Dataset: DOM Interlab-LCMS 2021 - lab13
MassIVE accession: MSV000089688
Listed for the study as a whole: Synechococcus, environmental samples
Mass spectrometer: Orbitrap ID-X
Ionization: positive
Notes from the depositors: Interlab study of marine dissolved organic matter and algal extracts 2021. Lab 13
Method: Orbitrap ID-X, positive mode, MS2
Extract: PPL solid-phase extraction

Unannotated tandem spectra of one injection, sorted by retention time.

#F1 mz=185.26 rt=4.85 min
strong (>30%): 69.10 85.04 125.18 185.26
medium (5-30%): 55.07 57.09 67.12 69.14 79.13 81.15 83.13 87.13 95.14 97.16 103.07 107.19 111.15 121.10 126.11 127.16 143.21 144.14 149.24 185.35
weak (<5%): 81.11 117.09 118.10 125.15

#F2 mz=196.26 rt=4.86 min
strong (>30%): 114.08 148.21 196.26 196.29
medium (5-30%): 73.01 91.04 95.14 121.17 132.11 136.21 137.22 155.22 164.23 166.24 178.30 181.22 196.33 196.36
weak (<5%): 66.89 67.12 85.15 93.86 121.94 123.17 124.15 154.20 154.20 154.24 155.14 196.25 196.25

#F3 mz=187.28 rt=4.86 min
strong (>30%): 95.14 127.20 155.22 187.31
medium (5-30%): 59.11 67.12 69.10 71.12 75.12 81.15 85.15 88.11 109.17 112.16 123.17 137.20 187.28 187.30 187.33
weak (<5%): 76.93 97.12 99.98 146.85 146.86 146.87

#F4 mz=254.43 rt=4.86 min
strong (>30%): 254.43
medium (5-30%): 198.28 218.37 236.40 254.39
weak (<5%): 93.16 105.17 114.20 173.54 194.27 196.29 222.30 236.36 254.35 254.37 254.46

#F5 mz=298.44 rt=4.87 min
strong (>30%): 117.17 298.50
medium (5-30%): 59.11 103.14 103.18 223.34 235.35 281.40 298.42 298.46 298.48
weak (<5%): 161.24 197.32 238.34 280.40 280.47 281.38

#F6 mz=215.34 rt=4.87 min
strong (>30%): 215.34
medium (5-30%): 81.15 85.15 93.16 95.14 95.18 109.17 119.20 133.23 137.20 137.23 155.22 165.26 169.25 215.39
weak (<5%): 55.07 65.06 69.10 123.17 141.19 146.85 146.85 154.00 174.20

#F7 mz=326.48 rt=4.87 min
strong (>30%): 326.48 326.52
medium (5-30%): 74.10 85.15 88.13 175.25 175.29 179.28 203.31 206.32 207.31 234.34 266.40 280.43 308.45 326.50 326.56
weak (<5%): 99.08 169.22

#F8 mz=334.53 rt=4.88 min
strong (>30%): 334.53
medium (5-30%): 176.32 334.50
weak (<5%): 69.10 173.54 253.36 275.38 290.50 293.44 303.40 303.43 316.44 316.50 317.43 317.46 334.46 334.57

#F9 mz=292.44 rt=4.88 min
strong (>30%): 292.44
medium (5-30%): 160.27 163.25 292.48
weak (<5%): 146.23 190.27 214.30 232.36 251.30 260.39 260.40 261.38 274.42 274.45 275.41 292.41 292.52

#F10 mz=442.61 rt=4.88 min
strong (>30%): 363.47 363.50 381.50 391.49 391.53 409.52 409.55 427.55 427.58
medium (5-30%): 129.18 173.54 285.36 331.41 345.48 349.44 359.43 373.50 377.46 395.49 410.56

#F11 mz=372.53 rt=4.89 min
strong (>30%): 103.14 372.64
medium (5-30%): 70.13 87.13 101.16 130.21 147.21 279.42 291.41 319.43 337.43 337.46 355.45 355.49 372.53 372.55 372.59
weak (<5%): 319.40

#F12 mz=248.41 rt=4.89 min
strong (>30%): 177.28 191.31
medium (5-30%): 59.11 129.22 131.22 149.22 191.26 206.32 233.31 234.34
weak (<5%): 97.16 109.17 109.21 191.27 210.32 219.33

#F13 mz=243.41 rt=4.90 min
strong (>30%): 86.18 130.22
medium (5-30%): 70.13 243.35 243.41
weak (<5%): 69.14 81.15 95.14 95.18 105.17 123.20 141.23 173.54 225.32 243.38 243.39

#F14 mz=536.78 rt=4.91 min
strong (>30%): 138.19 144.21 173.55 176.27
medium (5-30%): 84.13 116.19 126.18 168.23 173.54 177.27 186.26 299.36 301.44 319.47 329.46 330.46 387.91 415.45 496.67 501.64 504.66 504.72 518.69 519.68 519.71 520.66 520.71 536.72 536.75
weak (<5%): 109.14 109.92 225.22 326.96 445.78

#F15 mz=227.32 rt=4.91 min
strong (>30%): 227.41
medium (5-30%): 84.16 85.17 93.16 111.15 121.18 123.20 149.21 149.24 167.24 167.27 181.27 195.26 227.31 227.34 227.38
weak (<5%): 85.04 151.19 154.92 177.23

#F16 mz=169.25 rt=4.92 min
strong (>30%): 69.10 81.15 95.18 109.17 111.15 123.20 127.20 141.23 169.25
medium (5-30%): 55.07 67.12 79.13 81.11 83.13 85.15 95.14 99.18 151.23 169.22 169.24
weak (<5%): 65.10 81.12 85.11 105.11 111.15 128.15 137.16

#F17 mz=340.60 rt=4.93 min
strong (>30%): 209.37 322.57 340.60
medium (5-30%): 96.18 113.22 114.20 226.42 227.40 323.57
weak (<5%): 69.14 115.21 173.55 210.38 228.39 228.40 340.55

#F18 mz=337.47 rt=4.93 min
strong (>30%): 209.37 322.57
medium (5-30%): 96.18 113.22 114.20 173.54 226.42 227.40
weak (<5%): 65.00 69.14 98.97 99.08 116.12 217.19 228.39 256.73 262.37 270.21 294.42 307.43 321.46 322.45 322.59

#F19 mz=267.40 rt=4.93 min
strong (>30%): 120.20 180.28
medium (5-30%): 60.10 162.25 163.24 163.27 204.34 207.32 221.35 235.34 249.37 249.41 267.40 267.44
weak (<5%): 121.18 138.23

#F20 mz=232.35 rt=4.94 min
strong (>30%): 85.11 99.14 115.15 137.20 155.22 183.25 201.27 232.40
medium (5-30%): 55.07 55.11 57.09 83.13 87.13 106.07 109.17 127.20 165.22 215.30 232.33 232.36
weak (<5%): 150.10 168.13 232.29

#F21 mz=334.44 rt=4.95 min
strong (>30%): 334.53
medium (5-30%): 116.19 126.18 150.20 168.23 178.23 186.26 196.25 206.25 210.28 228.31 256.34 266.33 316.42 334.50 334.57
weak (<5%): 95.11 99.11 115.15 158.24 267.33 274.36 334.46

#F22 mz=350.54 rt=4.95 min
strong (>30%): 350.54
medium (5-30%): 291.42 319.45 332.52 333.47 334.44 350.47 350.51 350.58
weak (<5%): 115.15 126.18 173.54 186.26 246.36 273.39 309.45 318.47

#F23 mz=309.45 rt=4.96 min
strong (>30%): 84.13 120.20 166.25
medium (5-30%): 131.18 144.21 186.28 246.36 277.39 292.41 309.45 309.49 309.53
weak (<5%): 116.19 121.20 232.33 291.42

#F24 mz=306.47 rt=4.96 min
strong (>30%): 306.47 306.51
medium (5-30%): 96.18 228.36 256.39 260.42 262.48 274.42 275.41 288.44 289.44 306.44
weak (<5%): 177.27 205.29 214.30 274.31 274.38

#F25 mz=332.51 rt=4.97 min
strong (>30%): 332.51 332.55
medium (5-30%): 86.18 146.26 149.21 162.24 173.54 297.39 315.45 332.48
weak (<5%): 85.11 99.14 248.26 279.40 291.42 297.43 301.42 332.59

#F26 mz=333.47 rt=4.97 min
strong (>30%): 116.19 168.23 186.26 228.31 333.47 333.51 333.55
medium (5-30%): 85.11 95.11 99.11 99.14 126.18 150.20 158.24 178.23 206.25 210.28 248.26 256.34 266.33 274.36 284.36 315.45 316.41

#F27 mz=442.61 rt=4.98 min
strong (>30%): 173.55 349.44 363.47 363.50 381.49 391.49 391.53 409.52 409.55 427.55 427.58
medium (5-30%): 331.41 331.45 345.44 345.48 349.47 373.46 373.50 377.46 395.49

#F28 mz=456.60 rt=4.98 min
strong (>30%): 173.54 375.48 375.52 393.51 403.50 403.54 421.53 421.57 439.56 439.60 456.60 456.65
medium (5-30%): 297.37 343.42 343.46 357.49 361.49 385.48 389.47 407.50 438.57

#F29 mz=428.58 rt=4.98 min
strong (>30%): 347.46 365.49 375.48 375.52 393.51 393.54 411.54 411.63 428.58
medium (5-30%): 69.10 169.22 287.38 329.43 329.46 333.43 361.45 393.47 410.55 411.57 428.69

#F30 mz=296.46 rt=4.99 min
strong (>30%): 87.13 89.15 103.14 279.42 296.48 296.52
medium (5-30%): 131.20 133.22 147.21 175.27 177.29 191.28 251.40 269.43 278.45 296.44 296.46
weak (<5%): 197.24 215.27

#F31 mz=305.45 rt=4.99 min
strong (>30%): 229.36 305.45 305.49
medium (5-30%): 173.54 184.22 206.29 206.31 245.37 246.36 273.39 274.31 274.38 274.42 287.39 287.42 288.41 288.45 305.42
weak (<5%): 109.11

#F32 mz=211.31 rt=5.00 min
strong (>30%): 109.17 123.20 151.23 153.21 165.25 169.25
medium (5-30%): 55.07 79.13 81.15 105.17 111.15 112.19 133.20 170.29 193.28 211.31 211.39
weak (<5%): 81.11 115.09 123.17 129.08 147.11 151.19

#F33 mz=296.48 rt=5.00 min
strong (>30%): 87.13 89.15 103.14 296.48 296.52
medium (5-30%): 131.20 133.22 147.21 175.27 177.29 191.28 238.22 251.40 264.38 278.45 279.42 296.44 296.46
weak (<5%): 169.22 197.24

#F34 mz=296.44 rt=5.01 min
strong (>30%): 103.14 296.48 296.52
medium (5-30%): 87.13 89.15 131.20 133.22 147.21 175.27 177.29 191.28 204.30 238.22 251.40 264.38 278.45 279.42 296.44
weak (<5%): 85.11 127.16 145.19 169.22 197.24 215.27

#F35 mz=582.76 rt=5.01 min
strong (>30%): 124.20 188.31
medium (5-30%): 83.13 86.18 96.18 101.16 130.22 142.23 156.26 173.54 173.55 184.28 189.32 243.41 471.60 531.64 531.67 535.68
weak (<5%): 205.12 253.37 521.65 567.74

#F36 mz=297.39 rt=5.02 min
strong (>30%): 159.23 238.22 297.35 297.44 297.48 297.52
medium (5-30%): 60.14 87.13 89.15 103.14 223.37 237.36 239.23 252.37 256.52 265.39 279.41 279.45 280.40 280.43

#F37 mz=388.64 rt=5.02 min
strong (>30%): 89.15 133.22 371.60
medium (5-30%): 177.29 372.60
weak (<5%): 87.13 90.15 134.22 173.55 178.29 221.36 239.39 283.46 327.53 388.60 388.64

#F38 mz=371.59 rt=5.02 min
strong (>30%): 89.15 133.22
medium (5-30%): 87.13 129.18 130.22 173.54 177.29 291.41 309.44 319.43 337.43 337.46 355.49 371.52 371.55 371.59
weak (<5%): 231.29

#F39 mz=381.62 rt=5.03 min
strong (>30%): 381.62
medium (5-30%): 105.17 109.21 119.20 229.39 246.43 381.54 381.58
weak (<5%): 95.18 118.17 145.24 201.36 211.36 349.49 363.52 364.50

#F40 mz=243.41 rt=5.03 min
strong (>30%): 70.13 130.21
medium (5-30%): 86.18 243.41
weak (<5%): 146.26 243.35
